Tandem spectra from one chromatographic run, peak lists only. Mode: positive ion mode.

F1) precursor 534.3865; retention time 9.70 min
95.0883; 305 / 109.0967; 353 / 211.2100; 315 / 227.2027; 550 / 255.2326; 999 / 352.7993; 369 / 400.7715; 320 / 434.3021; 358 / 532.2905; 395 / 534.3886; 454

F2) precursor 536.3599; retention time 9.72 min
147.0181; 167 / 183.1689; 197 / 194.1251; 174 / 227.1960; 250 / 261.1013; 197 / 282.2782; 324 / 283.2981; 224 / 324.8413; 184 / 329.2345; 184 / 536.3578; 999

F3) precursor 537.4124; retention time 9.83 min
173.1399; 49 / 184.8863; 41 / 197.2287; 47 / 211.0422; 52 / 337.1051; 50 / 345.9294; 41 / 369.7954; 48 / 448.9325; 45 / 535.8979; 46 / 537.4135; 999

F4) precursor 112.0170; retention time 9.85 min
97.0094; 999 / 98.0066; 699 / 100.0105; 799 / 101.0110; 762 / 109.0158; 637 / 110.0144; 712

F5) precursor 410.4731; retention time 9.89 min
80.9508; 288 / 90.9755; 211 / 216.9246; 223 / 240.9097; 211 / 256.9766; 227 / 301.1402; 207 / 358.8214; 207 / 387.2250; 227 / 406.8072; 184 / 410.4712; 999

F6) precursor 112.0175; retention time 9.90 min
88.0042; 453 / 97.0073; 370 / 98.0085; 337 / 100.0148; 999 / 101.0105; 409 / 109.0165; 513 / 110.0122; 618

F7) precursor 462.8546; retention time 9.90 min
158.9628; 999 / 190.9003; 248 / 191.9125; 184 / 221.0313; 195 / 226.9556; 353 / 258.9081; 237 / 259.9489; 176 / 322.8517; 169 / 324.7870; 173 / 450.8289; 203

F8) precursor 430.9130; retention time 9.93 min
90.9755; 178 / 158.9632; 350 / 176.9824; 107 / 202.1076; 110 / 226.9512; 999 / 288.7341; 129 / 354.2158; 142 / 362.9190; 193 / 388.8582; 125 / 429.2436; 148

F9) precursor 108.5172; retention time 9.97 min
76.9328; 170 / 87.0018; 205 / 89.0102; 152 / 90.9452; 131 / 96.0094; 176 / 98.0126; 999 / 98.0892; 189 / 98.9199; 47 / 104.0200; 197 / 106.0145; 170

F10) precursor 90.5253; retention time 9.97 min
79.0181; 287 / 80.9258; 119 / 87.0056; 137 / 88.0010; 414 / 88.0223; 999 / 88.9541; 58 / 89.0000; 143 / 89.0142; 54

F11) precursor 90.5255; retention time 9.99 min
74.9302; 52 / 78.9228; 70 / 79.0173; 702 / 87.0036; 75 / 87.9818; 60 / 88.0228; 999 / 88.0881; 37 / 88.9073; 41 / 89.0010; 83 / 89.0217; 158

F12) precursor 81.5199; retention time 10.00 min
79.0175; 999

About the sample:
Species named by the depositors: Homo sapiens
MS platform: maXis
Study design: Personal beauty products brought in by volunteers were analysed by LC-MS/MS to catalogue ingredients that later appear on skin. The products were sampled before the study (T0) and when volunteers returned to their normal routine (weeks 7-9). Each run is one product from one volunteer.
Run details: method: UPLC-Q-TOF maXis positive mode; material: personal beauty product
Study: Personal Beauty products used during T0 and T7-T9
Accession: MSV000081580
